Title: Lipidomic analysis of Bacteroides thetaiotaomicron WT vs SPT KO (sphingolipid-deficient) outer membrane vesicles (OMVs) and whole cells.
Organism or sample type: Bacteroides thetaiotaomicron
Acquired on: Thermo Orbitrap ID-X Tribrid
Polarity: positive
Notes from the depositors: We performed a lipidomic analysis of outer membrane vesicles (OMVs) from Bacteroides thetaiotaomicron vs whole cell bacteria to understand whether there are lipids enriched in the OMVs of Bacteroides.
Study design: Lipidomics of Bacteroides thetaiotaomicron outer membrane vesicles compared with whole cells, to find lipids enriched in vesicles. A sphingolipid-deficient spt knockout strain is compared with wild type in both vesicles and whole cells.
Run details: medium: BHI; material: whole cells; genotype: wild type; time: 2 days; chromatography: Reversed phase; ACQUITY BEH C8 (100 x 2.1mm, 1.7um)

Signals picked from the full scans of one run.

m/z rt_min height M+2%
619.491 8.13 1.5e5 -
861.460 8.13 1.1e5 -
214.918 8.13 9.9e4 -
452.870 8.13 7.8e4 -
454.867 8.13 7.1e4 -
256.906 8.13 7.0e4 -
593.475 8.14 3.6e5 -
576.496 8.14 1.1e5 -
614.536 8.14 1.0e5 -
282.204 8.14 8.8e4 -
900.384 8.15 1.3e5 -
588.520 8.15 1.2e5 -
832.396 8.15 4.4e5 -
1393.920 8.15 3.6e5 42
776.232 8.15 1.7e5 -
914.398 8.15 1.6e5 -
1008.200 8.15 1.5e5 -
874.384 8.15 1.2e5 -
689.465 8.15 9.8e4 -
687.448 8.15 9.3e4 -
847.415 8.15 9.2e4 -
637.306 8.15 7.5e4 -
723.433 8.16 4.5e5 -
784.442 8.16 3.9e5 -
1048.681 8.16 3.3e5 -
1304.994 8.16 3.0e5 41
1376.913 8.16 2.3e5 -
739.441 8.16 2.3e5 -
1367.928 8.16 2.2e5 -
1380.923 8.16 2.2e5 -
1335.942 8.16 2.0e5 -
676.457 8.16 1.9e5 -
1029.205 8.16 1.8e5 -
1274.984 8.16 1.8e5 -
806.397 8.16 1.8e5 -
1079.166 8.16 1.7e5 -
754.418 8.16 1.7e5 -
1359.942 8.16 1.6e5 -
1035.684 8.16 1.5e5 -
1461.001 8.16 1.3e5 -
1340.444 8.16 1.2e5 -
777.936 8.16 1.0e5 -
1066.169 8.16 8.4e4 -
482.405 8.16 8.0e4 -
393.699 8.16 8.0e4 -
1082.675 8.16 7.6e4 -
1366.425 8.17 3.7e5 -
1339.467 8.17 3.1e5 -
1391.947 8.17 2.1e5 -
432.885 8.17 2.0e5 -
1348.620 8.17 1.5e5 -
852.429 8.17 1.4e5 -
770.927 8.17 1.4e5 -
1406.393 8.17 1.3e5 -
1019.692 8.17 1.2e5 -
1343.511 8.17 1.2e5 -
477.369 8.17 1.1e5 -
1374.948 8.17 1.1e5 -
1048.712 8.17 1.1e5 -
1361.270 8.17 1.0e5 -
787.416 8.17 9.0e4 -
1132.780 8.17 8.9e4 -
1063.157 8.17 8.2e4 -
1422.900 8.17 8.2e4 -
1385.981 8.17 8.0e4 -
716.971 8.17 7.1e4 -
458.348 8.17 6.9e4 -
1364.990 8.17 3.1e5 -
1029.738 8.17 2.9e5 -
1040.729 8.17 2.9e5 -
664.448 8.17 2.7e5 -
1379.020 8.17 2.7e5 -
1365.492 8.17 2.5e5 -
846.412 8.17 2.4e5 -
681.577 8.17 2.3e5 -
1343.013 8.17 2.0e5 -
1373.476 8.17 1.9e5 -
1353.999 8.17 1.9e5 -
777.507 8.17 1.9e5 -
736.933 8.17 1.8e5 -
370.696 8.17 1.7e5 -
1059.703 8.17 1.5e5 -
1392.449 8.17 1.5e5 -
1381.457 8.17 1.4e5 -
1044.685 8.17 1.2e5 -
1402.434 8.17 1.1e5 -
1383.462 8.17 1.0e5 -
764.465 8.17 9.1e4 -
708.988 8.18 3.2e5 -
1361.984 8.18 2.8e5 -
731.501 8.18 2.6e5 -
1051.720 8.18 1.5e5 -
706.450 8.18 1.5e5 -
1062.711 8.18 1.4e5 -
1375.979 8.18 1.4e5 -
1401.001 8.18 1.2e5 -
726.973 8.18 1.1e5 -
1040.196 8.18 1.1e5 -
761.425 8.18 1.0e5 -
552.535 8.19 2.1e5 -
785.445 8.19 1.4e5 -
737.964 8.19 1.1e5 -
547.433 8.19 4.7e5 -
719.979 8.19 1.4e5 -
654.332 8.19 1.0e5 -
695.960 8.19 9.5e4 -
1200.967 8.20 2.1e5 -
592.425 8.20 1.8e5 -
312.253 8.20 1.5e5 -
612.531 8.20 1.5e5 -
1255.909 8.20 1.1e5 -
550.519 8.20 9.7e4 -
723.935 8.21 4.6e5 -
1045.673 8.21 3.6e5 -
960.702 8.21 2.5e5 -
543.481 8.21 1.7e5 -
628.459 8.21 1.5e5 -
961.203 8.21 1.4e5 -
777.434 8.21 1.1e5 -
996.221 8.21 1.1e5 -
1314.427 8.21 1.0e5 -
712.943 8.21 4.9e5 -
1239.944 8.21 3.7e5 28
1048.179 8.21 3.7e5 -
1310.981 8.21 3.3e5 49
1387.907 8.21 2.5e5 -
1079.668 8.21 2.3e5 -
736.433 8.21 2.0e5 -
1063.659 8.21 1.6e5 -
1129.930 8.21 1.6e5 -
1368.424 8.21 1.5e5 -
1044.687 8.21 1.5e5 -
1007.220 8.21 1.4e5 -
960.201 8.21 1.2e5 -
1376.914 8.22 4.1e5 -
1378.418 8.22 4.0e5 -
722.544 8.22 3.7e5 -
1038.192 8.22 3.6e5 -
1378.922 8.22 2.1e5 -
1385.006 8.22 2.0e5 -
1088.903 8.22 1.7e5 -
1292.444 8.22 1.6e5 -
1368.264 8.22 1.6e5 -
1366.592 8.22 1.4e5 -
1390.913 8.22 1.3e5 -
1080.169 8.22 1.3e5 -
772.432 8.22 1.2e5 -
743.439 8.22 1.1e5 -
542.478 8.23 4.9e5 -
1348.286 8.23 4.3e5 -
1348.620 8.23 4.1e5 -
1355.949 8.23 3.0e5 -
702.940 8.23 2.7e5 -
1361.268 8.23 2.7e5 -
1362.944 8.23 2.4e5 -
1349.455 8.23 2.0e5 -
1230.978 8.23 1.8e5 -
221.386 8.23 1.7e5 -
752.543 8.23 1.5e5 -
1363.605 8.23 1.4e5 -
1297.060 8.23 1.1e5 -
434.883 8.23 9.2e4 -
221.498 8.23 7.6e4 -
1360.944 8.23 4.5e5 -
1034.181 8.23 4.3e5 -
1010.724 8.23 3.6e5 -
1029.703 8.23 3.5e5 -
1354.277 8.23 3.3e5 -
1021.714 8.23 3.2e5 -
1177.938 8.23 3.0e5 -
1361.603 8.23 1.8e5 -
1132.111 8.23 1.5e5 -
1007.725 8.23 1.5e5 -
1302.015 8.23 1.4e5 -
811.533 8.23 1.3e5 -
761.476 8.23 1.2e5 -
659.194 8.23 1.2e5 -
331.994 8.23 1.1e5 -
268.265 8.23 1.0e5 -
637.306 8.23 7.4e4 -
1370.434 8.24 3.3e5 -
1342.465 8.24 3.3e5 -
1362.448 8.24 3.3e5 -
1332.027 8.24 2.9e5 -
1379.922 8.24 2.5e5 -
507.441 8.24 1.9e5 -
1327.071 8.24 1.7e5 -
1354.610 8.24 1.6e5 -
393.699 8.24 1.0e5 -
1045.171 8.24 3.4e5 -
568.530 8.24 2.6e5 -
1372.433 8.24 2.5e5 -
1353.455 8.24 2.4e5 -
1040.692 8.24 2.0e5 -
689.973 8.24 1.9e5 -
1364.445 8.24 1.7e5 -
1391.414 8.24 1.5e5 -
550.483 8.24 1.4e5 -
1357.465 8.24 1.4e5 -
1189.950 8.24 1.3e5 -
